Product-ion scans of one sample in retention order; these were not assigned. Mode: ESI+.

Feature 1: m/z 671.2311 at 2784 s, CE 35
659.9100	999
652.5494	763
635.7611	632
631.6258	396
611.6094	335
595.7154	409
591.6071	638
549.3680	254
531.4147	286
523.4479	344
508.5693	367
491.4984	499
439.4450	274
387.2545	211
312.7515	733
297.2306	215
295.3565	274
221.2283	334

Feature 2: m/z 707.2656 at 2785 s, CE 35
693.7186	594
689.5650	999
688.4328	411
663.6752	209
662.5665	316
646.3970	594
632.7913	420
631.6389	220
600.6422	410
584.6463	219
579.3240	343
551.1408	507
530.2966	407
508.9720	638
498.3043	388
426.3169	252
345.1443	324
278.0714	199

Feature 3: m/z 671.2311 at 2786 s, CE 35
659.7493	327
653.3940	999
622.9108	186
619.4340	200
549.5462	372
542.1214	296
532.8077	223
509.4862	339
500.2776	658
499.3941	209
478.5138	610
471.7535	439
464.2222	177
453.0755	416
426.2392	367
369.6510	208
343.0828	328
259.1415	382

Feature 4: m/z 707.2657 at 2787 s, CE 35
688.5905	306
674.2867	999
611.4838	590
607.3883	532
585.8281	307
577.7705	451
561.6083	442
533.4567	886
530.6049	347
529.4066	639
461.4962	829
421.2158	571
414.2718	352
396.0989	400
391.3030	606
313.1945	555
283.2938	986
217.0748	380

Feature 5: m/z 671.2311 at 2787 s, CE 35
662.5797	251
655.3835	206
654.0942	465
653.3677	999
652.7521	339
648.7299	323
635.1493	646
627.1669	289
605.7452	360
605.0528	423
567.6857	234
550.2600	206
359.2557	226
341.1631	231
323.3672	623
313.1743	490
295.1863	353
291.0833	219

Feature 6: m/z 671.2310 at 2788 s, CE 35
653.4752	999
625.3102	132
576.6345	260
576.0090	137
549.4750	398
540.4094	89
538.4412	173
535.4547	137
495.2340	204
399.8996	354
393.6769	98
371.3010	97
332.9273	101
316.2123	114
312.1454	270
311.2907	96
247.1808	381
233.2874	100

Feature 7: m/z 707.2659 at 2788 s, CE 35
691.5858	358
689.2203	999
662.9837	137
645.4247	163
559.2629	270
545.1955	252
541.2800	126
516.1278	132
494.4927	224
485.5754	149
483.0986	137
406.3779	281
397.2697	418
385.3876	261
325.2838	254
293.2322	235
278.2088	160
251.1474	222

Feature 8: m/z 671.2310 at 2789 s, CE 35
654.6150	999
653.9133	684
653.1014	613
642.3765	231
635.3680	251
626.5004	306
625.8425	361
623.3099	291
581.3073	320
567.3234	562
539.2526	343
513.7582	293
489.3906	302
477.2710	245
463.2744	568
359.4203	285
292.2458	488
257.2666	269

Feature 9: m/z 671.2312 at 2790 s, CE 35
653.4838	999
652.5507	255
641.5458	335
617.3869	364
508.8118	962
501.4292	141
495.5432	513
492.5043	116
462.9551	217
419.2961	562
402.2595	628
360.2662	412
271.2383	509
240.9090	204

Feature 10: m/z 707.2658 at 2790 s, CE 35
698.7728	390
689.3436	705
677.3998	999
675.0123	259
674.3211	277
662.5597	203
661.6277	138
647.3397	295
624.4828	105
575.8173	276
569.1938	298
551.9543	707
545.2414	147
527.3251	199
503.6128	307
396.3728	484
366.8802	639
250.9750	130

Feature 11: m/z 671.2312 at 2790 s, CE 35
662.5636	167
654.4343	300
653.2756	999
634.8346	482
624.2575	328
623.2828	205
605.6259	156
604.9774	148
585.3174	269
549.4308	182
525.2116	155
516.3053	285
493.2855	183
437.2271	151
323.2451	273
313.2730	246
309.0716	295
257.1879	158

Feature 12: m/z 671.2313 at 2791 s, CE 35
653.6842	999
639.7139	225
635.5737	149
625.7808	83
610.7841	613
600.5252	193
582.9756	84
577.6428	311
549.0571	108
495.3964	344
490.7346	171
490.1297	99
428.4981	214
421.4781	209
371.3475	157
353.1274	107
315.1790	198
214.7579	100

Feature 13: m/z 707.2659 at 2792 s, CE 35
689.4206	999
663.6326	267
651.5587	175
646.2333	499
623.3067	97
619.5186	227
599.5622	783
591.6783	137
581.3128	352
559.3897	261
545.5385	109
499.3889	261
471.4852	108
454.5248	144
397.1674	140
388.3317	262
335.2186	187
306.9886	390

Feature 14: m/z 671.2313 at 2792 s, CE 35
655.5056	180
653.2648	999
641.5759	303
635.7293	440
634.3544	116
623.3010	151
618.3156	225
607.5297	301
597.5161	631
567.3080	568
550.4113	155
463.2421	152
425.0093	521
367.3591	114
341.9430	219
323.3213	225
310.0718	166
263.2378	321

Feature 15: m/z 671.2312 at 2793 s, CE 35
655.7698	207
653.9360	235
652.6343	189
641.6812	629
635.3463	452
627.5934	999
613.4764	397
592.7766	189
584.9535	289
573.8605	206
557.3188	234
549.4267	265
475.3099	334
473.4747	450
423.4421	189
347.4202	280
338.3036	397
211.0964	374

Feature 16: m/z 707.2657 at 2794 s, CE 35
689.1198	457
662.1202	327
621.0641	327
603.5269	315
584.0399	338
577.2598	539
559.3902	527
558.3494	740
545.3062	621
529.2851	429
509.5044	999
503.3812	424
499.1206	575
469.3621	803
413.0143	506
395.3568	293
384.1860	448
351.0278	414

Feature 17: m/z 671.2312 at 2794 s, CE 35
654.4341	274
653.3425	999
642.3648	368
636.1390	114
635.1402	264
610.3375	202
567.2391	183
550.6733	130
549.6369	248
544.9872	175
533.5211	151
525.3667	144
513.5144	129
341.4083	230
323.3083	154
312.1417	173
310.9385	122
295.0818	140

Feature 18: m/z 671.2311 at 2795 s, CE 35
653.4930	999
639.5200	271
629.7110	254
622.8607	283
580.4152	435
549.7316	425
532.9716	306
532.1249	295
527.1733	394
489.3176	400
474.7759	330
435.4507	260
423.1337	397
386.2126	315
353.1726	395
338.8356	219
309.3677	331
283.1726	389

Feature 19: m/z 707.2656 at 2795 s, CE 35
689.3016	813
653.5027	999
641.9681	206
641.2998	357
577.4120	192
572.8569	301
559.6500	497
545.3067	465
520.3116	220
516.1281	359
509.3082	320
503.3207	302
455.3848	430
401.1716	196
370.0324	268
361.0860	516
308.7624	190
293.1398	251

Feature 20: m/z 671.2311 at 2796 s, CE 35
655.5171	112
654.5681	88
653.4154	999
652.7640	199
635.3086	197
623.2116	238
592.3882	207
589.5118	127
567.3209	416
549.2287	122
541.4579	88
465.4119	150
457.2822	104
324.9739	108
322.2236	93
313.2605	154
291.0627	177
277.1330	170

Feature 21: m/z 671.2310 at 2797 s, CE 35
660.9554	155
653.4324	999
652.1857	261
649.5545	319
635.1702	489
596.8688	184
557.2853	162
549.5541	154
537.1956	286
535.4906	172
523.5091	198
515.3029	144
495.4381	285
397.1445	175
387.2340	157
359.2887	184
347.1219	168
311.1859	181

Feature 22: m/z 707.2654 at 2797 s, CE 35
698.1302	541
689.3112	960
688.1209	212
663.6325	260
628.3649	238
577.6102	192
575.3400	454
545.2907	999
541.1680	207
537.6901	248
530.3365	232
527.3907	505
516.1730	380
509.3351	284
491.3831	257
455.1799	310
417.2686	229
317.1931	249

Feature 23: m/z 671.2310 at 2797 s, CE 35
654.3992	572
653.5040	999
640.8122	128
639.3297	118
635.5269	154
623.3306	145
618.0848	132
609.3034	270
606.4035	173
567.2025	685
550.3029	133
549.4966	583
539.3095	147
458.8773	180
457.5536	233
419.1854	196
401.3624	125
358.9839	143

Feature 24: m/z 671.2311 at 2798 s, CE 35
653.3702	999
639.5049	69
635.6817	108
625.4849	107
623.1854	77
609.3122	148
589.4846	230
588.8710	71
557.3962	154
549.8530	117
549.2047	213
544.8731	89
542.4680	159
522.3417	79
469.3775	97
370.8256	125
279.2548	70
255.0722	75

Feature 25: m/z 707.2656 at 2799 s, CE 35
689.4441	428
688.5220	521
671.3056	143
655.4523	148
652.3079	205
621.0397	336
608.4135	128
589.3739	375
577.2628	206
567.5335	170
559.1594	275
545.2678	999
527.0128	162
513.5439	125
465.0506	127
453.2664	114
360.9965	150
315.1980	329

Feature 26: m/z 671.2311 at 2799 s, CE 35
654.3652	333
653.3334	999
648.2546	215
628.5311	226
609.6989	232
587.2601	221
583.6649	311
573.2640	223
567.1755	983
555.3458	297
550.3386	377
549.4020	294
542.2625	332
501.5626	320
477.3140	304
475.3984	277
463.3152	329
289.1466	298

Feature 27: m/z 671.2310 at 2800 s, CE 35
653.4791	999
652.4141	429
636.2083	258
626.7101	370
623.1438	209
609.4438	316
607.3992	287
606.2762	376
549.0145	541
533.3248	872
495.3704	216
463.2687	208
432.1412	321
370.3195	246
347.0651	210
343.1983	236
313.3406	270
244.8882	274

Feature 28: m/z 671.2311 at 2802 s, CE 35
653.3380	999
652.4174	225
627.5029	163
621.3171	174
609.2451	143
590.5475	157
583.4621	241
551.3899	168
546.3101	183
533.5734	135
508.5712	190
490.2540	135
457.3455	200
452.0770	229
446.4676	150
423.4700	154
352.9833	213
279.3253	177

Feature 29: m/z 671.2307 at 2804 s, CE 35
656.4449	514
653.3063	999
641.2263	194
635.3261	456
611.2949	338
609.5801	412
576.4281	194
567.4252	216
552.4471	224
538.5704	411
529.3449	309
500.3578	382
497.4063	205
454.1402	327
429.3417	317
403.2184	288
401.3405	632
343.3277	408

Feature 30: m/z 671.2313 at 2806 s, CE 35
656.2335	350
653.4546	692
652.3625	999
640.3345	112
611.1806	176
609.3041	160
599.5035	104
583.3629	225
501.8043	317
490.2526	166
478.9612	301
451.2844	266
420.9535	121
368.7388	195
348.2747	143
341.3987	158
284.2747	165
238.1743	149

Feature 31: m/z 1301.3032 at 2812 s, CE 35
1198.9185	999

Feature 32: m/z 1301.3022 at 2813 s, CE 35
636.6554	845
621.0438	999
433.0729	769

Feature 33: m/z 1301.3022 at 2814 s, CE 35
1279.9102	546
1138.7261	541
1125.5176	709
997.0446	557
713.1346	999

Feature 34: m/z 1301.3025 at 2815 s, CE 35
652.3326	999

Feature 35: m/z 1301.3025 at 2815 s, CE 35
1165.8585	297
1154.8279	950
1140.4624	185
1139.3730	999
1115.3745	251
1097.1045	336
1017.8152	489

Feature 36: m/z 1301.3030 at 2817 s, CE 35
1282.6455	651
1040.7181	561
989.2914	999

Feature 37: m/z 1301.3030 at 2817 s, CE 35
1220.0542	508
1206.7272	840
1171.8257	322
1050.6409	899
975.5896	999
917.5515	528

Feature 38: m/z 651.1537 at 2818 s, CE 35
433.1495	282
271.0794	999

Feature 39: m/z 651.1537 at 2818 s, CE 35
434.2383	47
433.1517	279
272.1003	102
271.0987	999

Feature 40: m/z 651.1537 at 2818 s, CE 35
490.2401	49
435.1782	53
434.1740	400
433.2139	198
273.1378	79
272.1178	918
271.1417	999

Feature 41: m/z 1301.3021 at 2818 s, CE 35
1283.5308	283
1268.3359	999
1265.2310	388
1250.1716	296
961.2473	177
661.4703	305

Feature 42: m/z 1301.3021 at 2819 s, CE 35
1284.1886	999
1121.7246	255
997.2565	137
968.4736	121

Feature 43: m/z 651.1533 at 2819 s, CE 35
433.1268	282
271.1089	999

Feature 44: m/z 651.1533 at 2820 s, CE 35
433.1223	293
272.0901	87
271.0952	999

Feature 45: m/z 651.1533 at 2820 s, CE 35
490.1518	57
435.2205	52
434.1302	382
433.1358	174
273.1862	84
272.0975	999
271.0876	948

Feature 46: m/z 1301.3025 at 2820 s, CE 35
1238.6292	360
1138.4258	174
1003.1156	999

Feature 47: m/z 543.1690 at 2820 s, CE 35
534.1331	438
525.3275	582
507.4007	103
505.2435	223
496.5941	52
483.4301	78
481.2580	101
479.1523	51
478.1652	999
469.1770	794
460.1455	103
426.1888	77
413.3442	73
404.1619	111
381.3992	256
311.2247	173
310.1107	69
163.0494	68

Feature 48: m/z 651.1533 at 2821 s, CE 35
433.1327	280
271.0689	999

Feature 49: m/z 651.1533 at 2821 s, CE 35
434.2106	43
433.1467	299
272.0756	100
271.0785	999

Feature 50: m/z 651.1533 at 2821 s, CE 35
490.2082	56
435.1981	53
434.1501	370
433.1506	165
273.1563	85
272.0810	999
271.0995	967

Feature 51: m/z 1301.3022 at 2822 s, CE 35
1257.8540	644
1252.6027	746
385.1219	999

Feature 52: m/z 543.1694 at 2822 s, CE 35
534.1225	474
526.7029	68
525.3653	361
524.3799	223
516.3536	54
507.4421	94
505.3948	133
504.7488	72
483.3043	58
480.8375	54
478.1561	999
469.2009	604
460.2737	285
453.3676	69
413.2715	79
381.2681	204
311.2440	114
295.2828	51

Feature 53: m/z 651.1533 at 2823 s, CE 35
433.1572	265
271.1226	999

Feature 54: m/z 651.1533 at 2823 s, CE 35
433.1973	289
272.1212	97
271.1035	999

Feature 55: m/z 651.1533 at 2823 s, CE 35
490.2388	66
435.1867	55
434.1888	396
433.1550	160
273.0901	97
272.1109	999
271.0804	984

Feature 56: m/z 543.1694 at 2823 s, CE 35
534.2423	351
527.6047	86
525.2370	376
524.4160	258
518.1678	141
511.5300	78
507.2329	75
505.4283	224
478.9171	180
478.1558	999
469.9522	75
469.2507	975
462.3584	87
426.3922	186
413.2081	92
381.2814	544
311.2974	298
181.0056	70

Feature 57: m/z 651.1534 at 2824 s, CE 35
433.1316	267
271.0857	999

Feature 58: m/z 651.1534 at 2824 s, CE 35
433.1199	277
272.1936	101
271.1119	999

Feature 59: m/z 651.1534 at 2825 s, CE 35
490.2403	50
435.2646	44
434.1711	408
433.1834	174
273.2016	83
272.1003	827
271.1509	999

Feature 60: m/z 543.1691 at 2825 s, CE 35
534.1547	456
527.2645	190
525.4792	374
524.6299	229
507.2592	101
505.4055	116
504.7274	106
481.4041	105
478.4921	779
477.7971	170
469.1677	999
460.3673	230
440.0310	166
413.0973	102
394.9563	89
381.4376	571
380.7933	69
311.2411	164

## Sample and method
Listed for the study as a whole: Petroselinum crispum, blank sample
Instrument: LTQ-FT (Thermo Fisher Scientific)
Run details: organism: Petroselinum crispum; tissue: root; treatment: cultivation shelf grown, 15N labeled
Data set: LC-MS analysis of parsley
